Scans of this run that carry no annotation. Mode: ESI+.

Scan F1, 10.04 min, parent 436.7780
367.1938 [100],
436.7795 [26],
368.1964 [19],
125.0001 [5],
163.0129 [5],
421.3519 [5],
289.0677 [4],
239.1573 [4],
351.9257 [4],
149.0224 [3],
365.7550 [3],
385.1959 [3],
191.9715 [3],
427.4954 [3],
292.1201 [3],
393.2534 [3],
434.3214 [3],
391.2874 [3],
86.0968 [3],
119.0207 [3],
181.0241 [3],
324.2186 [3],
346.7019 [3],
352.2605 [3],
376.2266 [3],
407.7318 [3],
267.9539 [3],
358.2168 [3],
369.2020 [3],
394.2506 [3],
408.2069 [3],
371.1903 [2],
245.1105 [2],
359.2500 [2],
386.1771 [2],
411.9144 [2]

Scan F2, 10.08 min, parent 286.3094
286.3106 [100],
284.3265 [18],
159.1067 [15],
231.2424 [15],
275.6935 [11],
82.9455 [10],
240.9202 [9],
213.9654 [9],
218.0885 [9],
246.0042 [8],
85.1008 [8],
244.8591 [8],
191.9634 [7],
233.0357 [7],
113.0463 [6],
249.8932 [6],
279.9700 [6],
273.0575 [6],
212.2373 [4]

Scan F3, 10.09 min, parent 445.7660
385.1717 [100],
163.0134 [87],
337.2211 [83],
191.0368 [62],
124.9988 [59],
191.9834 [51],
86.0944 [46],
117.0739 [46],
184.0715 [45],
176.0062 [43],
355.2191 [43],
179.0366 [41],
186.9823 [41],
234.9208 [40],
382.1752 [38],
225.0275 [37],
425.0967 [36],
185.0722 [33],
140.9816 [32],
185.0062 [32],
276.9809 [32],
425.3214 [32],
205.0070 [31],
413.7903 [31],
420.2787 [31],
200.0315 [29],
214.9947 [29],
227.1815 [29],
237.0238 [29],
382.0093 [29],
384.1273 [29],
147.0665 [27],
189.0044 [27],
213.0481 [27],
272.0720 [27],
375.2227 [27]

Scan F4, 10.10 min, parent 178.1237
178.1245 [100],
119.0479 [26],
153.9401 [15],
135.9264 [11],
122.0642 [7],
137.9233 [6],
155.9712 [4],
133.1005 [3]

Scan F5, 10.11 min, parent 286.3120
286.3105 [100],
284.3262 [20],
171.9161 [18],
261.8983 [18],
118.9650 [14],
190.9785 [13],
217.8889 [12],
281.8144 [12],
101.0630 [12],
227.8630 [11],
228.0428 [11],
246.8576 [10],
253.9065 [10],
283.8920 [9],
178.9880 [8],
245.8754 [8],
243.8740 [5]

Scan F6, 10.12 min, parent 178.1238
178.1212 [100],
119.0525 [14],
135.0938 [8],
121.0674 [7],
160.0539 [7],
162.0867 [7],
137.9557 [6],
131.0017 [5],
153.9405 [5],
135.9252 [4]

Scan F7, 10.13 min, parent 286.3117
286.3110 [100],
284.3306 [28],
243.8813 [12],
235.8951 [11],
216.9239 [8],
90.9762 [7],
85.1053 [7],
220.8739 [6],
252.8866 [6],
268.1496 [6],
230.8674 [5],
118.9689 [5],
116.9719 [5],
251.9617 [5],
206.9654 [4],
83.0224 [4],
242.8498 [4],
253.8128 [4],
117.9557 [4],
245.1223 [4],
281.8930 [4],
261.8946 [3]

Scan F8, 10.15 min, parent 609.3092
609.3080 [100],
506.3606 [12],
437.2801 [3],
537.2539 [3],
445.7620 [3],
607.3383 [3],
446.7615 [2],
561.2803 [2],
436.7769 [2],
444.7537 [2],
507.3657 [2],
478.2440 [2],
442.7690 [2],
465.4103 [2],
446.2682 [2],
558.2117 [2],
142.0314 [1],
188.0906 [1],
457.7459 [1],
464.0188 [1],
476.7692 [1],
550.3137 [1],
353.1417 [1],
422.2737 [1],
561.1179 [1],
606.3309 [1],
191.1375 [1],
383.1599 [1],
268.2617 [1],
357.8777 [1],
411.1559 [1],
567.9646 [1],
582.8858 [1],
273.8671 [1],
280.8208 [1],
358.9758 [1]

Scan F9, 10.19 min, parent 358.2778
358.2770 [100],
254.2848 [12],
312.2654 [10],
284.9792 [8],
297.2943 [8],
111.1134 [8],
326.2472 [8],
131.0868 [8],
165.1635 [8],
341.2434 [8],
154.0693 [7],
157.9962 [7],
251.0492 [7],
338.3582 [7],
266.1659 [7],
285.1436 [7],
312.8036 [6],
76.0210 [6],
255.2853 [6],
311.2029 [6],
237.2487 [5],
149.0198 [5],
252.8803 [5],
174.0673 [5],
177.1662 [5],
312.9417 [5],
335.1635 [5],
356.1770 [5],
152.1494 [5],
258.9333 [4],
261.2535 [4],
276.8544 [4],
330.8672 [4],
313.2775 [4],
338.2846 [4],
255.2331 [4]

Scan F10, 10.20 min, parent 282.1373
252.1260 [100],
282.1373 [76],
264.1264 [41],
222.1149 [20],
243.1187 [17],
241.1235 [14],
231.1206 [14],
207.0913 [12],
200.0844 [11],
215.1066 [11],
229.1233 [9],
250.1333 [8],
223.1205 [7],
242.1302 [7],
253.1267 [6],
265.1323 [5],
199.0768 [4],
220.1015 [4],
187.0783 [4],
235.1204 [3],
230.1254 [3],
228.0957 [3],
217.2316 [3],
133.0814 [3],
214.1000 [3],
234.2153 [3],
181.0817 [2],
233.1073 [2],
224.1431 [2]

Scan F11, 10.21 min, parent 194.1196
194.1196 [100],
135.0435 [14],
135.0027 [9],
128.9874 [8],
89.0452 [7],
87.0450 [7],
155.9784 [6],
177.1665 [6],
136.0899 [6],
171.9469 [6],
136.0498 [5],
177.9763 [5],
120.0436 [4],
152.9305 [4]

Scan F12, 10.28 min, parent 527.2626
527.2620 [100],
184.0729 [17],
360.2373 [12],
359.2464 [9],
524.3735 [7],
524.2714 [7],
360.7346 [7],
385.2807 [7],
268.0933 [6],
525.3166 [6],
198.9998 [5],
313.2775 [5],
405.2103 [5],
198.0681 [5],
370.7780 [5],
109.1041 [5],
519.9719 [5],
221.1167 [4],
511.0937 [4],
142.9126 [4],
296.2045 [4],
180.0939 [4],
361.2383 [4],
386.2777 [4],
421.1577 [4],
463.2690 [4],
187.1520 [3],
358.1437 [3],
359.7509 [3],
516.0465 [3],
192.9632 [3],
366.0645 [3],
437.2887 [3],
481.9090 [3],
178.9849 [3],
185.0717 [3]

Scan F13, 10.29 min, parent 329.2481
329.2462 [100],
239.2375 [13],
313.2710 [10],
233.1526 [10],
121.1017 [10],
109.1032 [9],
147.1164 [8],
327.3801 [8],
215.1779 [7],
175.1538 [7],
241.1615 [7],
145.1004 [7],
183.1194 [6],
131.0884 [6],
187.1530 [6],
135.1110 [6],
245.1496 [6],
327.2343 [6],
263.2030 [5],
311.2503 [5],
163.1487 [5],
171.1162 [5],
95.0860 [5],
235.1684 [5],
79.0572 [5],
129.0709 [5],
146.1138 [4],
314.2748 [4],
105.0719 [4],
97.0990 [4],
122.1023 [4],
137.1330 [4],
169.1078 [4],
201.1288 [4],
219.1361 [4],
153.1237 [4]

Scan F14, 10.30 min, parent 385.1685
385.1665 [100],
383.1664 [65],
215.0196 [57],
189.0001 [45],
209.0100 [39],
211.0258 [37],
196.9870 [34],
153.0603 [32],
277.0685 [31],
285.1199 [30],
180.9894 [28],
186.9871 [24],
275.0468 [23],
191.0057 [22],
195.0321 [21],
164.9894 [19],
184.9862 [19],
229.0040 [19],
152.9986 [19],
199.9968 [19],
150.9808 [18],
190.0094 [18],
199.0023 [18],
237.0387 [18],
155.0044 [17],
236.0771 [17],
184.9679 [17],
193.0073 [17],
221.0935 [17],
235.0642 [17],
248.0339 [17],
185.0120 [16],
216.8549 [16],
210.0728 [16],
212.0372 [16],
255.0568 [16]

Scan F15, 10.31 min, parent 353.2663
353.2662 [100],
351.2294 [44],
331.3047 [19],
312.1934 [8],
184.0868 [6],
279.1530 [6],
158.9075 [5],
288.0492 [5],
267.2079 [5],
328.6843 [5],
337.0668 [5],
351.3760 [5],
97.1022 [5],
291.1693 [5],
171.0571 [5],
351.1845 [5],
311.2726 [4],
135.0025 [4],
229.1541 [4],
245.2253 [4],
239.8075 [3],
333.0023 [3],
295.2767 [3],
200.1550 [2]

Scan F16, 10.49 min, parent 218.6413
207.1315 [100],
217.1064 [82],
131.0019 [27],
198.1275 [26],
97.1024 [17],
149.0107 [12],
112.9988 [9],
121.0987 [9],
217.0616 [9],
107.0867 [8],
111.1177 [8],
95.0850 [8],
203.1444 [7],
177.1111 [7],
198.0949 [7],
98.9753 [6],
82.9786 [5],
185.0374 [5],
83.0862 [5],
135.1167 [5],
109.1048 [4],
99.9961 [3]

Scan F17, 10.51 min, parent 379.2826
379.2822 [100],
376.7737 [12],
339.2204 [3],
377.2784 [3],
321.2096 [2],
322.2279 [2],
149.0077 [2],
112.0309 [2],
340.2223 [2],
341.1263 [2],
279.2167 [1],
207.1312 [1],
339.1572 [1],
337.0820 [1],
265.0034 [1],
326.1484 [1],
211.0583 [1],
265.2557 [1],
319.2435 [1],
261.1432 [1],
377.1808 [1],
307.1534 [1],
201.0727 [1],
323.1502 [1],
339.8207 [1],
363.3121 [1],
320.6980 [1],
241.1124 [1],
323.0167 [1]

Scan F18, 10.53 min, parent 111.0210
79.0009 [100],
97.0086 [60],
88.0031 [40],
106.0166 [37],
93.9722 [18],
101.0113 [17],
98.0042 [15],
78.0005 [13],
94.1234 [13],
89.0020 [11],
99.0135 [6]

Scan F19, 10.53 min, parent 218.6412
217.1056 [100],
148.0822 [12],
82.9456 [12],
207.1347 [12],
176.0324 [11],
198.0487 [10],
176.9382 [8],
203.1089 [6]

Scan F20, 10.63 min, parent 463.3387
171.1375 [100],
172.1403 [29],
436.2161 [26],
413.3284 [24],
418.2886 [22],
129.0488 [22],
183.0493 [22],
411.7217 [20],
209.0484 [19],
355.0648 [19],
382.2305 [19],
401.7751 [19],
290.0808 [18],
109.0858 [17],
239.9649 [17],
367.1956 [17],
85.0980 [16],
298.9879 [16],
429.7979 [16],
461.3025 [16],
93.0685 [15],
385.2132 [15],
403.3016 [15],
167.0379 [15],
181.0537 [15],
239.1115 [15],
414.4037 [15],
127.0073 [14],
168.0950 [14],
231.0166 [14],
267.2807 [14],
348.9427 [14],
80.9460 [13],
257.1125 [13],
279.0670 [13],
187.0528 [12]

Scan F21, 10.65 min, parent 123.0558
123.0558 [100],
80.0525 [2],
116.9671 [1]

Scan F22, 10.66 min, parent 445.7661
184.0755 [100],
86.0971 [65],
382.1711 [39],
185.0216 [37],
231.0704 [37],
155.0183 [35],
443.3106 [28],
229.0499 [27],
189.0082 [26],
154.9940 [25],
261.0401 [25],
387.1750 [25],
230.9990 [24],
385.1769 [23],
197.0101 [22],
179.0330 [21],
233.0836 [21],
215.0321 [20],
230.0445 [20],
269.0253 [20],
298.1238 [20],
189.0252 [19],
329.3475 [19],
193.0066 [18],
247.0404 [18],
172.9962 [18],
182.0454 [18],
379.2956 [18],
381.7094 [18],
130.0605 [17],
377.1679 [17],
413.2725 [17],
176.9977 [16],
417.3731 [16],
166.0604 [16],
171.0085 [16]

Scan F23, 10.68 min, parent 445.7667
86.0966 [100],
184.0725 [94],
385.1722 [61],
203.0044 [58],
445.7641 [58],
359.6884 [49],
125.0002 [48],
181.0605 [48],
223.0210 [46],
154.9925 [45],
246.0247 [43],
292.1214 [43],
387.1627 [42],
178.9911 [40],
398.7475 [40],
206.0501 [39],
403.7487 [39],
428.3248 [39],
198.9289 [38],
221.0129 [38],
435.7352 [38],
341.2525 [37],
427.8015 [37],
164.9960 [36],
227.0492 [36],
381.1710 [36],
443.2994 [36],
189.0065 [35],
235.0436 [35],
321.0590 [35],
85.0993 [33],
290.0865 [33],
359.2319 [33],
363.9511 [33],
387.1151 [33],
443.8123 [33]

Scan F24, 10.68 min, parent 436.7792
367.1933 [100],
436.7773 [55],
368.2030 [33],
86.0941 [9],
184.0728 [8],
434.2982 [7],
163.0167 [6],
98.9830 [6],
418.3478 [6],
260.0756 [5],
280.9557 [5],
263.0910 [5],
389.0721 [5],
370.2103 [4],
88.0396 [4],
113.0950 [4],
182.0641 [4],
349.2623 [4],
185.0120 [4],
265.1229 [4],
386.7201 [4],
115.9767 [4],
230.9917 [4],
85.1028 [4],
162.9497 [4],
167.0035 [4],
229.0465 [4],
239.0769 [4],
426.2647 [4],
348.8429 [4],
357.1854 [4],
394.3159 [4],
136.9308 [3],
175.1454 [3],
193.9645 [3],
235.9553 [3]

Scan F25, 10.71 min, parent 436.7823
367.1919 [100],
436.7770 [50],
368.1977 [45],
434.3102 [18],
157.0174 [12],
370.0307 [11],
86.0960 [10],
165.1287 [10],
259.1324 [10],
364.1743 [8],
132.9930 [8],
191.0431 [8],
369.2123 [8],
341.2494 [8],
279.1050 [7],
425.7887 [7],
85.1031 [7],
228.0649 [7],
258.0052 [7],
258.1203 [7],
281.9955 [7],
367.2967 [7],
434.2221 [7],
169.2011 [6],
360.2525 [6],
396.7109 [6],
98.9722 [6],
154.0270 [6],
163.0074 [6],
179.0277 [6],
245.0674 [6],
267.2699 [6],
415.7031 [6],
434.3562 [6],
211.0622 [6],
282.1016 [6]

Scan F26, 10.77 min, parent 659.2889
659.2866 [100],
184.0746 [3],
639.3003 [3],
639.3340 [2],
655.4152 [2],
298.1320 [2],
479.1296 [1],
499.2292 [1],
640.1121 [1],
338.0274 [1],
426.0853 [1],
380.4276 [1],
581.2504 [1],
582.2155 [1],
258.0187 [1],
641.3414 [1],
180.1467 [1],
461.0994 [1],
592.2811 [1],
137.0574 [1],
391.1595 [1],
591.5020 [1],
141.0719 [1],
154.9661 [1],
444.2757 [1],
656.5427 [1],
657.5195 [1],
199.9747 [1],
411.2022 [1],
555.2170 [1],
490.6520 [1],
584.2502 [1]

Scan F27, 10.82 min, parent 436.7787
367.1931 [100],
436.7820 [34],
368.1982 [26],
184.0754 [24],
232.8465 [12],
399.3357 [11],
375.1035 [9],
170.0270 [8],
321.1593 [7],
417.3313 [7],
162.9495 [6],
255.0988 [6],
267.0814 [6],
343.2906 [6],
346.0565 [6],
360.7033 [6],
95.0239 [6],
153.0091 [6],
333.7991 [6],
341.2992 [6],
188.0247 [6],
223.9654 [6],
333.9793 [6],
339.1466 [6],
373.2516 [6],
374.9109 [6],
434.2830 [6],
81.0689 [5],
219.0624 [5],
400.3421 [5],
197.0661 [5],
203.8160 [5],
248.1779 [5],
340.2127 [5]

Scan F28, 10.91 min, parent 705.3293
705.3306 [100],
184.0756 [16],
677.3010 [9],
409.1756 [5],
702.4670 [4],
702.3781 [4],
703.5603 [3],
513.3374 [3],
685.3486 [3],
660.8006 [3],
266.0238 [3],
392.7610 [2],
536.7235 [2],
662.3071 [2],
685.4739 [2],
703.4763 [2],
410.1754 [2],
259.1104 [2],
419.2287 [2],
702.3236 [2],
232.0732 [2],
661.2869 [2],
518.3884 [2],
678.2088 [2],
325.1096 [2],
378.1313 [2],
585.3464 [2],
181.0259 [2],
265.2736 [2],
117.9597 [2],
185.0865 [2],
305.9820 [2],
334.1424 [2],
369.1829 [2],
556.6017 [2],
675.2730 [2]

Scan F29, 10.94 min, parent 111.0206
88.0055 [100],
97.0106 [63],
106.0188 [33],
100.0131 [29],
109.0185 [28],
108.1431 [18],
101.0119 [17],
109.0022 [13],
78.9981 [12],
83.9991 [11],
101.9471 [8],
98.0011 [7]

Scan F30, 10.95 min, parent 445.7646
221.0097 [100],
198.9964 [62],
240.0317 [57],
382.1607 [54],
184.0739 [52],
95.0898 [49],
111.1261 [49],
181.0051 [47],
410.1878 [46],
386.1705 [43],
86.0959 [42],
129.0659 [42],
142.9835 [42],
271.0824 [41],
233.0356 [40],
304.1383 [40],
357.2575 [40],
381.1752 [40],
338.6711 [38],
225.0453 [37],
273.0954 [37],
334.0413 [37],
427.3283 [36],
209.0095 [35],
247.0999 [35],
276.9328 [35],
233.0876 [33],
131.0712 [32],
214.9999 [32],
256.0222 [32],
441.3267 [32],
251.0556 [31],
434.3000 [31],
136.9299 [30],
173.1308 [30],
191.0124 [30]

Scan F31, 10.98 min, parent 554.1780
371.1021 [100],
223.0647 [76],
355.0717 [48],
299.0641 [38],
225.0450 [37],
281.0515 [26],
372.1037 [24],
267.0036 [22],
297.0863 [19],
207.0334 [18],
356.0687 [17],
285.0106 [17],
226.0454 [14],
373.0984 [12],
224.0665 [10],
300.0649 [10],
283.0436 [9],
282.0515 [8],
191.0001 [8],
265.0191 [7],
357.0703 [7],
374.0959 [5],
149.0455 [5],
445.1245 [5],
268.0020 [4],
301.0605 [4],
446.1197 [4],
266.0170 [4],
287.0116 [4],
299.1183 [4],
137.1355 [4],
315.0945 [4],
208.0320 [4],
371.0368 [4],
311.3147 [3],
371.3078 [3]

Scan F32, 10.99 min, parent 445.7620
86.0973 [100],
184.0741 [95],
191.0027 [57],
151.0137 [55],
181.0171 [54],
429.1069 [54],
443.2983 [52],
213.0202 [50],
426.8250 [46],
443.2250 [45],
379.7181 [43],
244.8721 [41],
229.0575 [40],
287.1129 [40],
301.0856 [40],
339.6723 [39],
149.1385 [38],
206.9998 [38],
231.1896 [37],
409.7943 [37],
414.7798 [37],
225.0127 [34],
227.0081 [34],
294.1001 [34],
309.0991 [34],
156.9878 [33],
175.9170 [33],
189.0059 [33],
270.0149 [33],
428.3156 [33],
238.0432 [32],
195.0450 [30],
217.0284 [30],
390.1279 [30],
441.8075 [30],
125.0032 [29]

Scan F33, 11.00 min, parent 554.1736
371.1018 [100],
223.0640 [62],
355.0710 [41],
299.0610 [27],
372.1021 [24],
266.9989 [24],
225.0469 [23],
207.0315 [19],
285.0087 [18],
281.0504 [17],
297.0828 [16],
373.0975 [15],
224.0657 [14],
356.0685 [13],
300.0664 [7],
184.0771 [7],
190.9993 [5],
227.0419 [5],
149.0470 [5],
268.9828 [5],
286.0070 [5],
265.0261 [5],
374.1044 [5],
503.1010 [4],
426.3384 [4],
226.0436 [4],
375.0984 [4],
283.0466 [4],
142.0298 [3],
301.0601 [3],
445.1194 [3],
222.9792 [3],
209.0056 [3],
114.9854 [3],
139.0715 [3],
299.2839 [3]

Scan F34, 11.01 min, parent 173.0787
173.0796 [100],
130.0674 [26],
104.9905 [11],
133.9326 [8],
126.9618 [7],
128.1080 [6],
130.1204 [4]

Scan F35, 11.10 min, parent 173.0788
173.0791 [100],
151.9472 [15],
170.9644 [11],
130.0587 [9],
130.9668 [9],
87.0427 [7],
146.0869 [7],
126.0121 [7],
129.9551 [7],
154.9691 [7],
132.9597 [4]

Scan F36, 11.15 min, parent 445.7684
443.2721 [100],
184.0774 [68],
382.1713 [49],
267.2713 [47],
443.3372 [43],
374.1936 [40],
166.0694 [38],
387.1449 [37],
164.9849 [37],
86.0984 [36],
237.0417 [36],
242.8535 [36],
152.9970 [33],
140.0805 [30],
191.0009 [29],
205.0065 [28],
229.0572 [27],
414.2944 [27],
209.0077 [26],
215.1263 [25],
354.9369 [25],
383.1750 [25],
391.7528 [25],
425.2852 [25],
137.1308 [25],
269.0050 [25],
349.6597 [25],
285.1153 [24],
322.3383 [24],
378.7040 [24],
385.1682 [24],
184.8857 [23],
147.0388 [22],
163.0271 [22],
198.9995 [22],
391.7165 [22]

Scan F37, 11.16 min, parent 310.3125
310.3135 [100],
295.0161 [12],
111.0829 [11],
293.2781 [11],
125.1369 [10],
275.2759 [10],
149.1377 [9],
164.0790 [9],
284.1365 [8],
135.1183 [8],
184.1663 [8],
93.0700 [8],
243.9148 [8],
273.2608 [8],
149.0942 [7],
180.0321 [7],
293.2518 [7],
128.1086 [6],
168.1497 [6],
213.0674 [6],
137.0241 [6],
81.0696 [5],
193.1599 [5],
135.0780 [5],
294.2839 [5],
147.9417 [5],
189.1273 [5],
212.2067 [5],
100.0746 [5],
295.2180 [5],
107.0860 [4]

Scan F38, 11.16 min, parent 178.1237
178.1249 [100],
119.0515 [16],
173.9947 [8],
135.9565 [8],
136.9248 [6]

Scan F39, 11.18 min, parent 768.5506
184.0743 [100],
627.5343 [84],
768.5532 [58],
766.5322 [56],
628.5370 [29],
341.3040 [19],
625.5084 [9],
629.5375 [7],
749.5016 [6],
626.5213 [6],
164.0055 [5],
195.0030 [5],
203.1802 [5],
330.2789 [5],
723.5048 [5],
604.5359 [5],
120.9655 [4],
627.4483 [4],
571.3962 [4],
628.4741 [4],
748.4874 [4],
765.4899 [4],
271.2588 [4],
185.1299 [4],
745.4085 [3],
184.0377 [3],
603.5310 [3],
325.2725 [3],
368.4399 [3],
443.2566 [3],
444.2812 [3],
335.1231 [3],
615.3605 [3],
86.0946 [3],
133.0999 [3],
241.1904 [3]

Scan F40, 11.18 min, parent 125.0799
125.0837 [100],
115.9679 [24],
80.0518 [19],
79.0562 [11],
112.9489 [11],
84.0800 [11]

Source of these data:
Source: Mus musculus
Instrument: Bruker impact HD (Q-TOF)
Study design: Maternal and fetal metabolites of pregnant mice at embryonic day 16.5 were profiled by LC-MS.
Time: embryonic day 16.5
Project: Maternal and fetal metabolites GF/SPF E16.5 (mouse)
Accession: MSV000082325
